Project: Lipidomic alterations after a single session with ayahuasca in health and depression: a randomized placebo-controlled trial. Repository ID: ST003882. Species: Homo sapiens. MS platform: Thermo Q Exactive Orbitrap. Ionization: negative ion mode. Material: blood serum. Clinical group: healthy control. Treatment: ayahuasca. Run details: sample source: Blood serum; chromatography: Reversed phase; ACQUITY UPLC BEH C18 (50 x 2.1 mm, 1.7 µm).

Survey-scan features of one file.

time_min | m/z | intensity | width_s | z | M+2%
4.38 | 328.959 | 3.4e5 | 203 | - | -
4.38 | 449.276 | 1.0e5 | 9 | - | -
4.38 | 490.250 | 9.3e4 | 12 | - | -
4.39 | 419.283 | 1.5e5 | 7 | - | -
4.39 | 332.884 | 1.0e5 | 32 | - | -
4.39 | 194.906 | 8.4e4 | 5 | - | -
4.39 | 222.976 | 8.0e4 | 35 | - | -
4.40 | 130.992 | 1.8e5 | 105 | - | -
4.40 | 687.542 | 1.4e5 | 5 | - | -
4.40 | 455.214 | 1.3e5 | 10 | - | -
4.40 | 159.103 | 1.2e5 | 61 | - | -
4.40 | 452.278 | 9.2e4 | 6 | - | -
4.40 | 240.945 | 8.2e4 | 12 | - | -
4.40 | 123.056 | 8.0e4 | 12 | - | -
4.41 | 141.024 | 1.2e5 | 35 | - | -
4.41 | 169.017 | 8.6e4 | 16 | - | -
4.41 | 259.155 | 7.9e4 | 26 | - | -
4.43 | 278.001 | 3.4e5 | 209 | - | -
4.43 | 171.020 | 1.0e5 | 139 | - | -
4.43 | 256.958 | 9.3e4 | 43 | - | -
4.43 | 494.828 | 9.0e4 | 18 | - | -
4.44 | 572.805 | 1.2e5 | 89 | - | -
4.44 | 343.037 | 9.1e4 | 7 | - | -
4.44 | 243.160 | 8.5e4 | 39 | - | -
4.44 | 358.951 | 8.1e4 | 12 | - | -
4.44 | 227.092 | 7.7e4 | 10 | - | -
4.46 | 141.011 | 2.8e5 | 15 | - | -
4.46 | 618.298 | 9.5e4 | 8 | - | -
4.46 | 274.962 | 8.1e4 | 62 | - | -
4.47 | 389.181 | 9.1e4 | 7 | - | -
4.47 | 175.097 | 8.8e4 | 49 | - | -
4.49 | 221.067 | 3.4e5 | 3 | - | -
4.49 | 217.086 | 1.2e5 | 8 | - | -
4.49 | 241.181 | 8.5e4 | 19 | - | -
4.49 | 229.108 | 8.2e4 | 11 | - | -
4.50 | 225.113 | 9.1e4 | 23 | - | -
4.50 | 213.113 | 7.8e4 | 26 | - | -
4.50 | 331.176 | 7.5e4 | 6 | - | -
4.51 | 146.919 | 7.7e4 | 27 | - | -
4.52 | 216.918 | 1.4e5 | 20 | - | -
4.52 | 249.150 | 8.2e4 | 21 | - | -
4.55 | 129.019 | 9.0e4 | 98 | - | -
4.55 | 142.012 | 8.5e4 | 10 | - | -
4.55 | 156.951 | 7.9e4 | 17 | - | -
4.56 | 444.864 | 8.0e4 | 18 | - | -
4.56 | 490.873 | 7.6e4 | 23 | - | -
4.57 | 141.062 | 1.3e5 | 13 | - | -
4.57 | 323.221 | 8.7e4 | 7 | - | -
4.57 | 149.061 | 7.7e4 | 10 | - | -
4.58 | 300.081 | 1.1e5 | 38 | - | -
4.58 | 122.033 | 8.7e4 | 53 | - | -
4.58 | 230.935 | 7.9e4 | 17 | - | -
4.60 | 248.080 | 1.1e5 | 48 | - | -
4.60 | 371.171 | 7.8e4 | 18 | - | -
4.61 | 141.011 | 2.9e5 | 12 | - | -
4.61 | 364.928 | 1.3e5 | 26 | - | -
4.61 | 334.993 | 8.1e4 | 9 | - | -
4.61 | 470.885 | 7.8e4 | 10 | - | -
4.63 | 146.960 | 1.7e5 | 10 | - | -
4.63 | 478.294 | 1.0e5 | 4 | - | -
4.63 | 139.023 | 8.5e4 | 16 | - | -
4.64 | 318.037 | 9.4e4 | 18 | - | -
4.66 | 274.880 | 8.2e4 | 16 | - | -
4.66 | 436.858 | 7.7e4 | 7 | - | -
4.66 | 157.036 | 7.6e4 | 20 | - | -
4.68 | 451.875 | 9.1e4 | 43 | - | -
4.68 | 301.078 | 9.1e4 | 22 | - | -
4.69 | 375.275 | 1.8e5 | 5 | - | -
4.69 | 140.974 | 1.1e5 | 7 | - | -
4.69 | 490.873 | 8.5e4 | 4 | - | -
4.70 | 245.103 | 8.6e4 | 15 | - | -
4.70 | 146.918 | 8.1e4 | 18 | - | -
4.72 | 217.013 | 2.8e5 | 18 | - | -
4.72 | 290.906 | 1.1e5 | 16 | - | -
4.73 | 141.023 | 2.8e5 | 67 | - | -
4.73 | 465.342 | 1.1e5 | 6 | - | -
4.73 | 471.282 | 9.7e4 | 15 | - | -
4.73 | 139.007 | 7.6e4 | 9 | - | -
4.74 | 343.176 | 8.0e4 | 57 | - | -
4.75 | 307.264 | 3.3e5 | 6 | 1 | -
4.75 | 141.011 | 2.8e5 | 15 | - | -
4.75 | 280.236 | 1.3e5 | 77 | - | -
4.75 | 391.316 | 8.4e4 | 10 | - | -
4.77 | 358.951 | 8.5e4 | 5 | - | -
4.77 | 293.945 | 7.6e4 | 15 | - | -
4.79 | 146.960 | 1.8e5 | 18 | - | -
4.79 | 149.061 | 8.3e4 | 9 | - | -
4.79 | 410.162 | 8.2e4 | 38 | - | -
4.80 | 141.025 | 1.2e5 | 14 | - | -
4.80 | 256.958 | 9.3e4 | 15 | - | -
4.80 | 163.040 | 9.2e4 | 38 | - | -
4.80 | 415.233 | 8.7e4 | 36 | - | -
4.80 | 255.124 | 8.0e4 | 20 | - | -
4.80 | 165.019 | 7.9e4 | 6 | - | -
4.80 | 127.076 | 7.7e4 | 4 | - | -
4.82 | 526.315 | 8.6e4 | 6 | - | -
4.82 | 169.017 | 8.6e4 | 29 | - | -
4.83 | 209.004 | 9.8e4 | 93 | - | -
4.83 | 520.282 | 8.9e4 | 14 | - | -
4.84 | 221.999 | 8.8e4 | 17 | - | -
4.86 | 141.011 | 2.9e5 | 20 | - | -
4.86 | 227.093 | 8.2e4 | 15 | - | -
4.89 | 194.940 | 9.3e4 | 21 | - | -
4.89 | 219.999 | 8.1e4 | 20 | - | -
4.89 | 341.196 | 7.9e4 | 11 | - | -
4.89 | 375.166 | 7.8e4 | 31 | - | -
4.89 | 131.035 | 7.6e4 | 22 | - | -
4.90 | 626.346 | 9.7e4 | 7 | - | -
4.93 | 389.182 | 1.0e5 | 13 | - | -
4.93 | 187.134 | 9.6e4 | 42 | - | -
4.93 | 173.045 | 9.5e4 | 15 | - | -
4.94 | 373.187 | 1.2e5 | 69 | - | -
4.94 | 253.144 | 8.7e4 | 9 | - | -
4.94 | 494.341 | 8.3e4 | 15 | - | -
4.95 | 216.917 | 1.5e5 | 22 | - | -
4.95 | 140.972 | 1.4e5 | 28 | - | -
4.95 | 225.113 | 9.3e4 | 8 | - | -
4.95 | 146.918 | 8.5e4 | 32 | - | -
4.97 | 217.013 | 2.7e5 | 20 | - | -
4.97 | 417.322 | 9.8e4 | 87 | - | -
4.97 | 183.005 | 8.3e4 | 34 | - | -
4.97 | 391.306 | 8.2e4 | 7 | - | -
4.99 | 149.061 | 8.0e4 | 32 | - | -
5.00 | 146.960 | 2.0e5 | 28 | - | -
5.00 | 217.086 | 1.2e5 | 14 | - | -
5.00 | 329.161 | 1.0e5 | 24 | - | -
5.00 | 522.239 | 7.7e4 | 11 | - | -
5.01 | 517.003 | 7.9e4 | 22 | - | -
5.02 | 345.155 | 1.0e5 | 58 | - | -
5.02 | 129.019 | 8.5e4 | 14 | - | -
5.02 | 369.301 | 8.3e4 | 24 | - | -
5.02 | 471.262 | 7.6e4 | 23 | - | -
5.03 | 141.011 | 3.2e5 | 12 | - | -
5.03 | 241.181 | 9.1e4 | 30 | - | -
5.03 | 188.972 | 8.7e4 | 14 | - | -
5.05 | 359.171 | 1.0e5 | 16 | - | -
5.05 | 315.181 | 9.4e4 | 6 | - | -
5.05 | 229.144 | 8.2e4 | 59 | - | -
5.06 | 818.585 | 8.0e4 | 10 | - | -
5.06 | 197.118 | 7.9e4 | 23 | - | -
5.06 | 327.254 | 7.5e4 | 23 | - | -
5.07 | 141.022 | 2.8e5 | 23 | - | -
5.07 | 142.012 | 8.5e4 | 21 | - | -
5.07 | 157.994 | 8.0e4 | 9 | - | -
5.08 | 140.972 | 1.4e5 | 22 | - | -
5.08 | 219.999 | 1.1e5 | 23 | - | -
5.08 | 230.028 | 1.1e5 | 58 | - | -
5.10 | 552.331 | 2.3e5 | 7 | - | -
5.10 | 197.963 | 2.3e5 | 58 | - | -
5.10 | 216.989 | 1.4e5 | 21 | - | -
5.10 | 122.033 | 9.4e4 | 42 | - | -
5.10 | 298.247 | 7.9e4 | 14 | - | -
5.10 | 123.056 | 7.7e4 | 31 | - | -
5.10 | 297.280 | 7.6e4 | 15 | - | -
5.11 | 141.061 | 1.6e5 | 38 | - | -
5.11 | 391.306 | 1.0e5 | 5 | - | -
5.11 | 139.007 | 9.1e4 | 17 | - | -
5.11 | 285.207 | 8.6e4 | 11 | - | -
5.11 | 323.220 | 8.3e4 | 12 | - | -
5.11 | 157.036 | 8.0e4 | 28 | - | -
5.12 | 257.239 | 1.1e5 | 23 | - | -
5.12 | 313.239 | 8.0e4 | 9 | - | -
5.15 | 217.014 | 2.9e5 | 12 | - | -
5.15 | 217.089 | 1.5e5 | 51 | - | -
5.15 | 194.928 | 1.1e5 | 58 | - | -
5.15 | 356.977 | 9.1e4 | 10 | - | -
5.15 | 259.155 | 8.0e4 | 7 | - | -
5.16 | 490.873 | 8.9e4 | 25 | - | -
5.17 | 578.346 | 2.4e5 | 8 | 1 | -
5.17 | 176.981 | 1.1e5 | 49 | - | -
5.17 | 331.176 | 8.6e4 | 5 | - | -
5.19 | 146.919 | 7.6e4 | 4 | - | -
5.21 | 295.264 | 1.2e5 | 10 | - | -
5.21 | 131.071 | 1.1e5 | 190 | - | -
5.21 | 275.026 | 9.9e4 | 30 | - | -
5.21 | 391.316 | 8.6e4 | 31 | - | -
5.21 | 175.097 | 8.5e4 | 26 | - | -
5.21 | 844.606 | 8.5e4 | 12 | - | -
5.22 | 375.275 | 1.7e5 | 6 | - | -
5.22 | 141.063 | 1.3e5 | 4 | - | -
5.22 | 428.915 | 8.2e4 | 25 | - | -
5.23 | 365.246 | 4.5e5 | 6 | 1 | 34
5.24 | 424.856 | 8.7e4 | 18 | - | -
5.24 | 413.221 | 8.6e4 | 22 | - | -
5.24 | 165.041 | 8.0e4 | 33 | - | -
5.27 | 457.998 | 1.3e5 | 30 | - | -
5.27 | 218.963 | 8.1e4 | 7 | - | -
5.28 | 141.011 | 2.6e5 | 13 | - | -
5.28 | 146.960 | 1.8e5 | 12 | - | -
5.28 | 147.970 | 8.7e4 | 3 | - | -
5.28 | 129.019 | 8.1e4 | 10 | - | -
5.28 | 293.946 | 7.8e4 | 7 | - | -
5.29 | 251.148 | 7.9e4 | 12 | - | -
5.30 | 336.952 | 9.9e4 | 13 | - | -
5.30 | 818.585 | 9.7e4 | 12 | - | -
5.30 | 356.977 | 8.7e4 | 10 | - | -
5.30 | 406.936 | 8.2e4 | 21 | - | -
5.30 | 249.150 | 7.7e4 | 29 | - | -
5.32 | 465.342 | 1.6e5 | 34 | - | -
5.32 | 216.915 | 1.1e5 | 12 | - | -
5.32 | 412.874 | 1.1e5 | 11 | - | -
5.32 | 147.013 | 8.0e4 | 28 | - | -
5.33 | 118.041 | 1.1e5 | 43 | - | -
5.33 | 145.087 | 7.8e4 | 21 | - | -
5.33 | 334.993 | 7.7e4 | 24 | - | -
5.34 | 141.023 | 2.7e5 | 13 | - | -
5.34 | 624.236 | 1.2e5 | 34 | - | -
5.34 | 178.095 | 1.2e5 | 59 | - | -
5.35 | 614.984 | 1.6e5 | 27 | - | -
5.35 | 299.150 | 9.8e4 | 40 | - | -
5.35 | 376.186 | 9.0e4 | 6 | - | -
5.35 | 125.900 | 8.2e4 | 7 | - | -
5.36 | 215.165 | 9.1e4 | 6 | - | -
5.36 | 275.026 | 9.0e4 | 5 | - | -
5.36 | 375.166 | 8.8e4 | 18 | - | -
5.38 | 371.207 | 9.3e4 | 9 | - | -
5.38 | 347.878 | 7.6e4 | 7 | - | -
5.39 | 401.218 | 1.2e5 | 63 | - | -
5.39 | 117.056 | 1.0e5 | 20 | - | -
5.39 | 416.975 | 7.8e4 | 14 | - | -
5.40 | 567.225 | 1.6e5 | 29 | - | -
5.40 | 300.081 | 1.1e5 | 23 | - | -
5.40 | 161.045 | 8.4e4 | 12 | - | -
5.41 | 418.913 | 1.2e5 | 43 | - | -
5.41 | 189.007 | 8.7e4 | 15 | - | -
5.43 | 496.313 | 1.8e5 | 9 | - | -
5.43 | 616.325 | 1.3e5 | 9 | - | -
5.43 | 187.134 | 9.6e4 | 17 | - | -
5.44 | 389.497 | 2.8e5 | 7 | - | -
5.44 | 593.277 | 2.0e5 | 6 | - | -
5.44 | 267.233 | 1.6e5 | 62 | - | -
5.44 | 425.053 | 1.4e5 | 7 | - | -
5.44 | 389.077 | 1.3e5 | 9 | - | -
5.44 | 271.228 | 1.1e5 | 18 | - | -
5.44 | 241.181 | 1.0e5 | 45 | - | -
5.44 | 159.103 | 1.0e5 | 46 | - | -
5.44 | 285.207 | 1.0e5 | 17 | - | -
5.44 | 319.034 | 9.3e4 | 8 | - | -
5.44 | 229.044 | 8.4e4 | 7 | - | -
5.44 | 639.264 | 8.2e4 | 6 | - | -
5.44 | 132.923 | 7.5e4 | 7 | - | -
5.45 | 392.265 | 3.3e5 | 7 | 1 | -
5.45 | 592.281 | 2.7e5 | 5 | - | -
5.45 | 471.282 | 2.4e5 | 14 | - | -
5.45 | 265.148 | 2.3e5 | 10 | - | -
5.45 | 541.323 | 2.2e5 | 9 | 1 | -
5.45 | 337.236 | 2.1e5 | 33 | - | -
5.45 | 453.289 | 1.8e5 | 7 | - | -
5.45 | 531.284 | 1.6e5 | 7 | - | -
5.45 | 126.987 | 1.6e5 | 5 | - | -
5.45 | 613.541 | 1.5e5 | 5 | - | -
5.45 | 372.275 | 1.5e5 | 5 | - | -
5.45 | 547.311 | 1.4e5 | 17 | - | -
5.45 | 273.135 | 1.4e5 | 17 | - | -
5.45 | 283.192 | 1.3e5 | 4 | - | -
5.45 | 139.007 | 1.2e5 | 9 | - | -
5.45 | 343.176 | 1.1e5 | 25 | - | -
5.45 | 357.192 | 1.0e5 | 67 | - | -
5.45 | 183.005 | 1.0e5 | 9 | - | -
5.45 | 371.171 | 1.0e5 | 9 | - | -
5.45 | 225.113 | 1.0e5 | 17 | - | -
5.45 | 331.176 | 8.6e4 | 4 | - | -
5.45 | 289.129 | 8.0e4 | 9 | - | -
5.46 | 280.974 | 4.1e5 | 9 | - | -
5.46 | 591.280 | 3.5e5 | 7 | - | -
5.46 | 377.058 | 3.3e5 | 10 | - | -
5.46 | 513.302 | 3.3e5 | 8 | 1 | 35
5.46 | 141.022 | 2.7e5 | 44 | - | -
5.46 | 585.510 | 2.4e5 | 4 | - | -
5.46 | 312.172 | 2.3e5 | 12 | - | -
5.46 | 239.129 | 1.5e5 | 9 | - | -
5.46 | 186.114 | 1.5e5 | 10 | - | -
5.46 | 378.058 | 1.5e5 | 4 | - | -
5.46 | 271.119 | 1.4e5 | 7 | - | -
5.46 | 369.301 | 1.3e5 | 15 | - | -
5.46 | 510.329 | 1.3e5 | 13 | - | -
5.46 | 430.991 | 1.3e5 | 7 | - | -
5.46 | 327.181 | 1.3e5 | 46 | - | -
5.46 | 169.017 | 1.2e5 | 14 | - | -
5.46 | 387.203 | 1.1e5 | 33 | - | -
5.46 | 116.921 | 1.1e5 | 14 | - | -
5.46 | 415.234 | 9.9e4 | 20 | - | -
5.46 | 188.972 | 9.6e4 | 29 | - | -
5.46 | 300.263 | 9.2e4 | 14 | - | -
5.46 | 153.092 | 8.9e4 | 23 | - | -
5.46 | 231.087 | 8.5e4 | 61 | - | -
5.46 | 440.250 | 8.2e4 | 4 | - | -
5.46 | 512.838 | 7.8e4 | 15 | - | -
5.46 | 136.016 | 7.8e4 | 4 | - | -
5.47 | 618.299 | 4.7e5 | 7 | 1 | -
5.47 | 390.314 | 4.6e5 | 5 | - | -
5.47 | 467.286 | 2.7e5 | 77 | - | -
5.47 | 445.257 | 2.6e5 | 6 | - | -
5.47 | 116.929 | 2.3e5 | 8 | - | -
5.47 | 465.273 | 1.8e5 | 64 | - | -
5.47 | 437.276 | 1.8e5 | 9 | - | -
5.47 | 318.037 | 1.8e5 | 5 | - | -
5.47 | 381.337 | 1.6e5 | 14 | - | -
5.47 | 173.045 | 1.6e5 | 6 | - | -
5.47 | 217.108 | 1.4e5 | 11 | - | -
5.47 | 248.080 | 1.4e5 | 32 | - | -
5.47 | 241.144 | 1.4e5 | 36 | - | -
5.47 | 185.028 | 1.3e5 | 7 | - | -
5.47 | 329.160 | 1.2e5 | 11 | - | -
5.47 | 202.997 | 1.2e5 | 5 | - | -
5.47 | 259.155 | 1.2e5 | 24 | - | -
5.47 | 497.315 | 1.1e5 | 9 | - | -
5.47 | 327.254 | 1.1e5 | 9 | - | -
5.47 | 246.994 | 1.1e5 | 16 | - | -
5.47 | 243.160 | 1.1e5 | 25 | - | -
5.47 | 171.020 | 1.1e5 | 81 | - | -
5.47 | 155.108 | 1.1e5 | 69 | - | -
5.47 | 445.243 | 9.7e4 | 7 | - | -
5.47 | 539.345 | 9.3e4 | 8 | - | -
5.47 | 299.186 | 9.1e4 | 8 | - | -
5.49 | 538.999 | 2.5e5 | 55 | - | -
5.49 | 282.971 | 2.2e5 | 8 | - | -
5.49 | 126.905 | 1.9e5 | 12 | - | -
5.49 | 298.156 | 1.3e5 | 7 | - | -
5.49 | 276.931 | 1.0e5 | 66 | - | -
5.49 | 171.066 | 9.0e4 | 91 | - | -
5.49 | 301.166 | 8.2e4 | 7 | - | -
5.49 | 225.149 | 8.1e4 | 20 | - | -
5.49 | 285.135 | 8.0e4 | 7 | - | -
5.50 | 118.918 | 2.0e5 | 10 | - | -
5.50 | 351.221 | 1.9e5 | 12 | - | -
5.50 | 100.934 | 1.7e5 | 10 | - | -
5.50 | 159.976 | 1.7e5 | 9 | - | -
5.50 | 568.948 | 9.4e4 | 5 | - | -
5.50 | 866.591 | 9.0e4 | 10 | - | -
5.50 | 215.165 | 7.8e4 | 5 | - | -
5.51 | 141.011 | 2.9e5 | 15 | - | -
5.51 | 211.134 | 1.7e5 | 27 | - | -
5.51 | 330.947 | 1.2e5 | 108 | - | -
5.51 | 471.263 | 1.1e5 | 19 | - | -
5.51 | 201.031 | 9.4e4 | 5 | - | -
5.51 | 142.910 | 8.2e4 | 4 | - | -
5.52 | 470.260 | 1.6e5 | 25 | - | -
5.52 | 146.959 | 1.2e5 | 3 | - | -
5.52 | 474.854 | 1.0e5 | 27 | - | -
5.52 | 219.999 | 8.6e4 | 7 | - | -
5.53 | 165.041 | 1.0e5 | 11 | - | -
5.56 | 147.963 | 2.0e5 | 115 | - | -
5.56 | 130.992 | 1.7e5 | 49 | - | -
5.56 | 129.019 | 9.2e4 | 20 | - | -
5.57 | 146.961 | 1.1e5 | 3 | - | -
5.57 | 316.925 | 8.5e4 | 17 | - | -
5.57 | 206.980 | 8.2e4 | 14 | - | -
5.57 | 211.931 | 7.6e4 | 6 | - | -
5.57 | 375.166 | 7.6e4 | 9 | - | -
5.58 | 141.011 | 2.8e5 | 15 | - | -
5.58 | 140.972 | 1.4e5 | 30 | - | -
5.58 | 428.915 | 8.8e4 | 28 | - | -
5.58 | 230.028 | 8.5e4 | 56 | - | -
5.58 | 255.124 | 8.0e4 | 9 | - | -
5.59 | 217.018 | 1.3e5 | 7 | - | -
5.59 | 229.108 | 7.7e4 | 6 | - | -
5.61 | 433.955 | 1.3e5 | 15 | - | -
5.61 | 253.144 | 7.7e4 | 10 | - | -
5.63 | 146.972 | 1.8e5 | 114 | - | -
5.63 | 660.349 | 1.6e5 | 7 | - | -
5.64 | 336.894 | 1.2e5 | 35 | - | -
5.64 | 465.280 | 9.3e4 | 11 | - | -
5.64 | 564.330 | 9.0e4 | 9 | - | -
5.64 | 209.004 | 7.9e4 | 12 | - | -
5.66 | 532.981 | 1.7e5 | 33 | - | -
5.66 | 347.878 | 9.7e4 | 25 | - | -
5.66 | 406.936 | 8.6e4 | 12 | - | -
5.67 | 217.086 | 1.3e5 | 21 | - | -
5.68 | 183.005 | 7.7e4 | 29 | - | -
5.69 | 146.960 | 1.7e5 | 12 | - | -
5.70 | 415.307 | 9.3e4 | 9 | - | -
5.70 | 451.875 | 8.1e4 | 18 | - | -
5.72 | 217.013 | 3.2e5 | 25 | - | -
5.72 | 146.918 | 8.2e4 | 25 | - | -
5.72 | 336.952 | 7.9e4 | 13 | - | -
5.73 | 300.263 | 9.7e4 | 4 | - | -
5.74 | 332.884 | 8.0e4 | 8 | - | -
5.74 | 619.301 | 7.6e4 | 18 | - | -
5.75 | 413.221 | 9.5e4 | 9 | - | -
5.75 | 300.081 | 9.0e4 | 23 | - | -
5.75 | 154.944 | 8.4e4 | 14 | - | -
5.75 | 445.243 | 8.0e4 | 17 | - | -
5.75 | 345.156 | 8.0e4 | 17 | - | -
5.76 | 447.271 | 1.1e5 | 5 | - | -
5.76 | 597.217 | 9.5e4 | 18 | - | -
5.76 | 375.166 | 8.5e4 | 28 | - | -
5.76 | 303.145 | 8.3e4 | 13 | - | -
5.76 | 216.915 | 7.7e4 | 4 | - | -
5.78 | 217.088 | 1.5e5 | 7 | - | -
5.78 | 689.558 | 1.4e5 | 8 | 1 | -
5.79 | 421.299 | 1.3e5 | 7 | - | -
5.79 | 141.024 | 1.1e5 | 17 | - | -
5.79 | 313.238 | 9.6e4 | 20 | - | -
5.79 | 531.283 | 7.6e4 | 4 | - | -
5.79 | 256.958 | 7.6e4 | 8 | - | -
5.80 | 217.018 | 1.4e5 | 11 | - | -
5.80 | 523.257 | 1.3e5 | 7 | - | -
5.80 | 372.865 | 1.0e5 | 24 | - | -
5.80 | 140.986 | 8.1e4 | 36 | - | -
